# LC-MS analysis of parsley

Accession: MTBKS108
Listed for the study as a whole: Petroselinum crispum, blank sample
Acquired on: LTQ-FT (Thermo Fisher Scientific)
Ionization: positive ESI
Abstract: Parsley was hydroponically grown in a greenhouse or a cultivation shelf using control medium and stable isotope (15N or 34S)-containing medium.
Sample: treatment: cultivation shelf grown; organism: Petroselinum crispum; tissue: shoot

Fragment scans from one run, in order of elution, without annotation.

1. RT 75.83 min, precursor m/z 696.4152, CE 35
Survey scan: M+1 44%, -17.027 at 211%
INTENSE (>50%): 678.2846; 664.3643
MODERATE (10-50%): 551.6300; 603.9445; 608.4724; 661.1478; 340.1122; 598.9804; 679.3981; 594.1556; 618.0072; 656.4700; 662.6459; 651.6536; 534.7998; 629.1406; 367.2272; 659.7382; 383.2666; 375.3428; 485.5901; 245.2072

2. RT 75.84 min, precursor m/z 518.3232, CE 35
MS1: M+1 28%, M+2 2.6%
INTENSE (>50%): 184.0268; 500.4063
MODERATE (10-50%): 501.4377; 185.1107

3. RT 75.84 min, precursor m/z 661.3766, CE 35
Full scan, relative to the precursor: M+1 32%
INTENSE (>50%): 481.3771; 445.3825; 463.3014; 337.3616
MODERATE (10-50%): 371.2712; 353.3139; 499.3090; 643.4367; 407.3776; 263.2496; 389.3926; 317.3384; 607.3553; 608.3365; 421.5052
FAINT (<10%): 335.3091; 347.3379; 305.2901; 379.3698; 642.6247; 269.2926; 426.9231

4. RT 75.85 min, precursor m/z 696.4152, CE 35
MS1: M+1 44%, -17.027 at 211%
INTENSE (>50%): 679.4001; 549.6834
MODERATE (10-50%): 651.3863; 635.3488; 369.2575; 680.5241; 273.1313; 425.1663; 485.3643; 607.1910; 641.6043; 684.6898; 478.7655; 557.7612; 527.2173; 495.4503; 267.1421; 625.5069; 553.2954; 364.6726; 565.4503; 443.4893

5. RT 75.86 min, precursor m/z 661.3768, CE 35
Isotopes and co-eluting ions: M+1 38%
INTENSE (>50%): 481.2719; 445.3250; 337.3042; 463.4240
MODERATE (10-50%): 371.3904; 643.6550; 499.3513; 642.8888; 427.3344; 607.4207; 353.3593; 263.3029; 389.4133; 325.2504; 245.1062; 347.3907
FAINT (<10%): 391.3102; 293.3390; 305.3468; 379.3135; 365.1521; 433.4646

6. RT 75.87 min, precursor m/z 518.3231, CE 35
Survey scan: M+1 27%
INTENSE (>50%): 183.9905; 500.4057
MODERATE (10-50%): 501.3889; 185.0458

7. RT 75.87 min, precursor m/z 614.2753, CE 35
INTENSE (>50%): 595.4202; 596.4481
MODERATE (10-50%): 555.4866; 471.2144; 567.8748; 597.4492; 538.8798; 448.2241; 551.4019; 553.5443; 605.4973; 295.1982; 576.5858; 306.7745; 338.1850; 412.1906; 546.6644; 489.6938; 586.6899; 274.9743; 296.0064; 482.3920

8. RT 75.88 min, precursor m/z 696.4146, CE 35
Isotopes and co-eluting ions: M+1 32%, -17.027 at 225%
INTENSE (>50%): 679.0090
MODERATE (10-50%): 565.1537; 653.6618; 316.9709; 651.2781; 529.9771; 679.8359; 601.8821; 681.2454; 283.3018; 532.8044; 359.2865; 623.6833; 403.4368; 611.1788; 514.2975; 589.8021; 661.8588; 349.3852; 652.8117; 321.3588; 355.3891

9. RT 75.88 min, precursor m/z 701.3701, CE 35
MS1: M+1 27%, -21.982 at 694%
INTENSE (>50%): 539.4227
FAINT (<10%): 540.4566; 365.2428

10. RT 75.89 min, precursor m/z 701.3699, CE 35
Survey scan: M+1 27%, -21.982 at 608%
INTENSE (>50%): 539.4551
MODERATE (10-50%): 540.4011
FAINT (<10%): 365.1649

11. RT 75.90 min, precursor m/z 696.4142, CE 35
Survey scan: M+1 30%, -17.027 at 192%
INTENSE (>50%): 679.4139
MODERATE (10-50%): 535.4012; 623.4448; 681.7082; 653.7027; 499.8135; 563.4223; 651.2561; 201.0089; 439.1707; 676.0743; 321.1992; 600.1418; 688.4149
FAINT (<10%): 583.5480; 485.2271; 592.4606; 527.4268; 636.4178; 616.4191; 449.0669; 222.8254

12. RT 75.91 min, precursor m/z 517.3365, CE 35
INTENSE (>50%): 323.1620; 499.2468; 359.3453
MODERATE (10-50%): 291.2080; 485.3906; 457.4520; 177.0992; 494.1679; 278.8320; 486.9531; 426.7618; 502.9066; 481.6524; 500.0903; 443.3868; 480.9838
FAINT (<10%): 447.4738; 433.5086; 379.2552; 337.2795; 501.1357; 303.0640

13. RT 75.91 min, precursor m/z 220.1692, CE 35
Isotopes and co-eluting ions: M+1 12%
INTENSE (>50%): 121.9886; 123.0147
MODERATE (10-50%): 105.0112; 106.0060

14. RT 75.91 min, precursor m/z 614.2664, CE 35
INTENSE (>50%): 595.6757; 596.4661
MODERATE (10-50%): 595.0714; 428.3148; 467.3419; 525.4625; 567.6440; 598.4900; 558.4009; 571.6894; 526.3819; 360.2039; 407.3632; 347.3408; 559.4877; 581.6531; 474.2303; 477.0076; 554.0677; 570.5623; 397.3281; 357.2518

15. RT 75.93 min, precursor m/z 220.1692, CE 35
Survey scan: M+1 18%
INTENSE (>50%): 121.9942
MODERATE (10-50%): 123.0157; 104.9975; 106.0150

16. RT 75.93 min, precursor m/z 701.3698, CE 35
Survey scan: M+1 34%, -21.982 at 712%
INTENSE (>50%): 539.4160
MODERATE (10-50%): 540.4059
FAINT (<10%): 365.2563

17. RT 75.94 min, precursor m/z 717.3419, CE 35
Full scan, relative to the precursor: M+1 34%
INTENSE (>50%): 463.0500; 464.1709; 699.4712
MODERATE (10-50%): 698.5972; 555.3765; 650.4181; 293.0967; 321.0637; 671.3065; 554.6155; 535.7551; 585.8630; 391.1499; 573.3179; 574.6399; 673.5064; 687.8709; 519.4990; 533.1602; 589.4689; 615.0754; 647.6609

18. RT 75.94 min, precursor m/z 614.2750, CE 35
INTENSE (>50%): 595.4913; 596.3530
MODERATE (10-50%): 567.3703; 577.8629; 581.5613; 441.5250; 409.1086; 534.3198; 414.3751; 395.2101; 471.0880; 332.3240; 486.0091; 547.9029; 606.0041; 569.5850; 480.4717; 597.2801; 511.4200; 516.7353; 543.0176; 555.6556

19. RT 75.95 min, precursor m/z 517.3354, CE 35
INTENSE (>50%): 499.3299; 323.2470
MODERATE (10-50%): 359.4033; 355.2991; 485.4101; 291.0404; 461.0768; 481.3267; 351.7402; 360.9475; 373.7885; 407.2386; 408.3011; 429.7925; 438.5361; 297.2044
FAINT (<10%): 472.7062; 279.0408; 473.3642; 369.1938; 214.9827; 500.3270

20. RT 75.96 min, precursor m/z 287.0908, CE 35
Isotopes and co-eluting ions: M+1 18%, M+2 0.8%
INTENSE (>50%): 203.0111

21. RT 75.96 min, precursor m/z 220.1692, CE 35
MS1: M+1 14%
INTENSE (>50%): 122.0127; 123.0838
MODERATE (10-50%): 104.9711; 106.0179

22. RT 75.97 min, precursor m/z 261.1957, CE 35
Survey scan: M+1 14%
INTENSE (>50%): 243.2792
MODERATE (10-50%): 204.9857; 217.1739; 135.1442; 159.1564; 219.1693; 163.1998; 187.0874; 252.7737; 195.0090; 130.9288
FAINT (<10%): 177.0343; 216.1321; 214.8489; 218.1610; 220.1356; 133.1515; 207.2215; 191.2219; 161.0336; 180.1265; 142.0771

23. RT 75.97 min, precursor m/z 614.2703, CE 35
INTENSE (>50%): 596.3922; 595.4092
MODERATE (10-50%): 511.5331; 397.4117; 275.2710; 567.8131; 598.5027; 555.1806; 509.6000; 303.2054; 461.3654; 351.3044; 597.4577; 308.3533; 577.5189; 469.4316; 427.2172; 287.3316; 560.8544; 450.3737
FAINT (<10%): 499.2783; 429.8859

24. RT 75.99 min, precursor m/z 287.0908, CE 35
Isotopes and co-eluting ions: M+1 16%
INTENSE (>50%): 203.0110
FAINT (<10%): 202.0110

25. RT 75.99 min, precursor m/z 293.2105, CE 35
INTENSE (>50%): 275.1882
MODERATE (10-50%): 257.2479; 223.1513
FAINT (<10%): 177.1193; 163.0533; 183.0053; 165.0985; 159.0316; 247.2291; 149.0984; 151.0552; 179.0549

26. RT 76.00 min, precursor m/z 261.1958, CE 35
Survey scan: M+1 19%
INTENSE (>50%): 243.2150
MODERATE (10-50%): 216.9355; 215.1135; 246.1924; 145.1379; 232.1217; 161.0766; 219.1097; 233.0204; 172.7953; 205.1322; 189.1391; 201.1654; 135.1386; 177.1550; 219.9624; 149.0506; 213.2099; 121.0023
FAINT (<10%): 197.2454; 179.2126; 163.0324

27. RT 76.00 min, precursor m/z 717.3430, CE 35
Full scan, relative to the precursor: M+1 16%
INTENSE (>50%): 463.2251; 698.5196
MODERATE (10-50%): 699.3470; 659.3604; 555.5800; 464.1108; 455.2463; 547.3154; 587.3000; 591.2826; 603.1215; 639.7991; 605.5001; 689.4252; 673.5512; 323.0720; 479.2469; 680.6518; 554.9115; 292.9392; 376.2862; 541.3056

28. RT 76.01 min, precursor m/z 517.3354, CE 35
INTENSE (>50%): 499.3063
MODERATE (10-50%): 359.4308; 323.2394; 481.2935; 291.2401; 310.8887; 485.2347; 176.9987; 345.1696; 489.4487; 275.2135
FAINT (<10%): 429.3937; 367.3652; 459.1944; 475.9673; 234.8912; 337.3907; 479.8532; 355.1588; 299.2629; 505.0352; 319.1865

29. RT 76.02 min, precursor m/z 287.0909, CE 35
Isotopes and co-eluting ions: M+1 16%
INTENSE (>50%): 202.9763
FAINT (<10%): 202.1439

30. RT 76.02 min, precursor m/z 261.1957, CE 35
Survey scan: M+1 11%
INTENSE (>50%): 243.0932
MODERATE (10-50%): 233.1187; 217.1148; 219.2273; 163.0219; 215.0601; 246.2697; 121.1327; 189.0493; 145.1653; 107.1020; 220.0861; 205.0882
FAINT (<10%): 149.1724; 177.2187; 203.2124; 232.2032; 159.0759; 237.8806; 197.2205; 178.7901; 201.1126

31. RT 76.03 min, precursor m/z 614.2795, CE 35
INTENSE (>50%): 595.4225
MODERATE (10-50%): 596.4336; 582.3436; 552.8755; 303.1472; 541.7713; 581.4117; 529.4377; 516.7399; 577.9968; 597.3073; 586.4748; 499.3207; 415.3182; 321.0797; 349.3451; 599.6703; 557.2732; 272.2023; 323.1727; 455.2256; 383.3913

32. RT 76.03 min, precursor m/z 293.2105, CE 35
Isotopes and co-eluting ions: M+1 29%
INTENSE (>50%): 275.2131
MODERATE (10-50%): 257.1866
FAINT (<10%): 177.0533; 223.0810; 165.0695; 163.0985; 183.0679; 159.1676; 149.0416

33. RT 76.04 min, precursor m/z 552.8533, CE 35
INTENSE (>50%): 535.2460; 534.1926
MODERATE (10-50%): 517.1795; 543.4494; 467.2645; 465.4973; 333.2560; 426.1724; 487.4954; 400.1669; 479.4286; 365.1461; 535.8880; 506.5297; 443.0696; 450.1063; 398.2675; 349.2476; 495.8158; 511.3044; 331.1388; 303.2972

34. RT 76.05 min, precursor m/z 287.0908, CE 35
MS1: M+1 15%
INTENSE (>50%): 203.0153; 203.9719
MODERATE (10-50%): 202.1193

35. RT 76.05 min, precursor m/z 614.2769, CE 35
INTENSE (>50%): 595.3708; 581.1549
MODERATE (10-50%): 597.3283; 569.4330; 596.4633; 568.0418; 540.8259; 299.0577; 413.2018; 541.4518; 579.4807; 363.2646; 577.3901; 565.3829; 310.3548; 559.6876; 303.1081; 369.3346; 307.2238; 407.1330; 470.7088; 572.7176

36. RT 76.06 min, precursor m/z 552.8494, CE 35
INTENSE (>50%): 534.3826; 535.4714
MODERATE (10-50%): 403.3672; 493.5396; 508.6778; 544.4535; 507.3445; 453.3395; 380.2698; 390.9385; 516.5239; 426.7227; 439.5366; 517.5373; 495.4337; 465.4457; 525.4953; 524.2637; 478.6824; 520.9329; 333.3281; 455.1679

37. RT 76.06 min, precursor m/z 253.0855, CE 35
INTENSE (>50%): 150.9846
MODERATE (10-50%): 235.1703; 238.1486; 225.2455
FAINT (<10%): 217.1804; 197.2047; 129.1380

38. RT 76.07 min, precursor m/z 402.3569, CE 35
INTENSE (>50%): 283.3013

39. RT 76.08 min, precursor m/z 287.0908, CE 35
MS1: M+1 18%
INTENSE (>50%): 203.0034
MODERATE (10-50%): 203.9982

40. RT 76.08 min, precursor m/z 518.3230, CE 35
INTENSE (>50%): 184.0359; 500.3334

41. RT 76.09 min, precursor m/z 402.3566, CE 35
INTENSE (>50%): 283.2675

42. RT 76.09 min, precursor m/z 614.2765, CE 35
INTENSE (>50%): 595.4957; 596.5676
MODERATE (10-50%): 568.3422; 515.2988; 303.1872; 553.4169; 569.7037; 429.4058; 582.3427; 581.5024; 551.2808; 567.5706; 590.8652; 483.2844; 521.6627; 365.6755; 461.4706; 578.7115; 541.1847; 307.2064; 455.3527; 585.4152

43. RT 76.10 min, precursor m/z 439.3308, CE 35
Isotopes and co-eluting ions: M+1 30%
INTENSE (>50%): 220.1206
FAINT (<10%): 421.4365

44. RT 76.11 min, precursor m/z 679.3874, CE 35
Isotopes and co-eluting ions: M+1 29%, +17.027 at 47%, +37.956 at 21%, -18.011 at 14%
INTENSE (>50%): 661.4368; 369.3271; 506.3056
MODERATE (10-50%): 414.3580; 656.4300; 303.3271; 660.3036; 619.3907; 621.6486; 548.9772; 528.5580; 541.8267; 535.0957; 507.1833; 517.4892; 333.3683; 581.6169; 271.1467; 633.2940; 535.7759; 577.0269
FAINT (<10%): 331.1412

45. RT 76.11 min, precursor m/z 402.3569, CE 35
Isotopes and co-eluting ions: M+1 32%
INTENSE (>50%): 283.2652

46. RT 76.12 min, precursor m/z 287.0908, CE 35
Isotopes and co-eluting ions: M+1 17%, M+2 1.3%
INTENSE (>50%): 203.0610
MODERATE (10-50%): 204.0035
FAINT (<10%): 202.0247

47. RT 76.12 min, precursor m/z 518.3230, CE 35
INTENSE (>50%): 184.0201; 500.3907

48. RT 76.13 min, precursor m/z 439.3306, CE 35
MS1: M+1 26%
INTENSE (>50%): 220.1411
FAINT (<10%): 421.4177

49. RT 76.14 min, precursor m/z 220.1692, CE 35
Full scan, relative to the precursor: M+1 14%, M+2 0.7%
INTENSE (>50%): 121.9869
MODERATE (10-50%): 104.9843

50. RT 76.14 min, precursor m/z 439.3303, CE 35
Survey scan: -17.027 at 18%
INTENSE (>50%): 220.1447

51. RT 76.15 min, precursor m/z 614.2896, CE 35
INTENSE (>50%): 595.4501
MODERATE (10-50%): 596.5001; 567.3850; 413.3593; 523.8955; 307.0889
FAINT (<10%): 521.7758; 513.0731; 569.4134; 297.1755; 553.3384; 583.4448; 407.4880; 445.3398; 490.7150; 393.4209; 359.2922; 456.4188; 529.5098; 414.4778; 471.2911; 570.2833

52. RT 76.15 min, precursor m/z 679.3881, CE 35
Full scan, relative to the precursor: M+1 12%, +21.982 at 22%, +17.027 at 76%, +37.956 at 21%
INTENSE (>50%): 661.4943; 506.4630
MODERATE (10-50%): 660.4877; 505.3995; 507.4368; 413.4753; 590.9168; 549.4009; 574.4707; 477.4300; 487.4100; 611.8604; 643.8820; 670.0576; 662.4664; 535.4920; 575.8884; 621.3783; 553.1447; 443.4402; 653.4666; 593.2808

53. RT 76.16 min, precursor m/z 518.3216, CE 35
INTENSE (>50%): 184.0571; 500.3953

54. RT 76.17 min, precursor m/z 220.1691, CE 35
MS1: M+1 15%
INTENSE (>50%): 121.9940
MODERATE (10-50%): 104.9820

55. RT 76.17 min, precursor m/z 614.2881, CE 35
INTENSE (>50%): 595.5634; 596.5206
MODERATE (10-50%): 485.2655; 581.5249; 496.5479; 557.5563; 521.4507; 578.4775; 569.2034; 539.0978; 328.3678; 575.8389; 553.4591; 405.7982; 605.1885; 393.4031; 380.3878; 525.8962; 504.2964; 572.0389; 471.7535; 177.1487

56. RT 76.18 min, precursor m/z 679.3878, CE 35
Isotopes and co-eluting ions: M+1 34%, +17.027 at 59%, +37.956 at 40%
INTENSE (>50%): 661.1072
MODERATE (10-50%): 507.3858; 506.4133; 535.6719; 661.8436; 369.0078; 635.3270; 593.2289; 414.4660; 408.1352; 633.0477; 481.4146; 620.9931; 624.7846; 247.2473; 501.7066; 642.9219
FAINT (<10%): 595.2877; 553.5853; 346.0923; 431.1807; 333.3775

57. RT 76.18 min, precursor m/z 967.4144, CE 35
INTENSE (>50%): 935.3560; 949.6904; 948.7612; 804.7244; 939.5110; 879.7662
MODERATE (10-50%): 881.1627; 959.0621; 903.6278; 929.7722; 579.4559; 552.4632; 918.9218; 818.5670; 907.2363; 559.2833; 944.1224; 708.5766; 925.9863; 621.6190; 924.1090; 879.0453

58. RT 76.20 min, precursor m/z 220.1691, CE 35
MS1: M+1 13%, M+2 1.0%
INTENSE (>50%): 122.0142
MODERATE (10-50%): 105.0667

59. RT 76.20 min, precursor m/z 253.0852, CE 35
INTENSE (>50%): 150.9723
MODERATE (10-50%): 235.1782; 238.1126; 225.0624; 129.0275
FAINT (<10%): 152.0570; 197.0849

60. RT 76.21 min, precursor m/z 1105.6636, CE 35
INTENSE (>50%): 1063.2954; 925.8883; 1090.0190
MODERATE (10-50%): 551.2526; 959.7722; 698.9414; 496.5923; 1087.4575; 863.3820; 734.9745; 977.0034; 527.6002; 679.6656
FAINT (<10%): 1022.7588; 964.8678

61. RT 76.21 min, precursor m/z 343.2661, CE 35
INTENSE (>50%): 325.3106
FAINT (<10%): 307.2909

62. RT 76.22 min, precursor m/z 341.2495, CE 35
INTENSE (>50%): 323.2430
FAINT (<10%): 135.0708; 247.2757

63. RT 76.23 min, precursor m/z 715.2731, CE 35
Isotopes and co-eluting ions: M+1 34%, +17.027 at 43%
INTENSE (>50%): 696.3416; 697.5823
MODERATE (10-50%): 316.3378; 656.9721; 679.3580; 505.5696; 671.7690; 335.2932; 361.3084; 208.1472; 613.5988; 391.2977; 684.4375; 680.9422; 364.1465; 597.4376; 208.9850; 614.9567; 635.3696; 509.3875; 290.9947; 462.2443
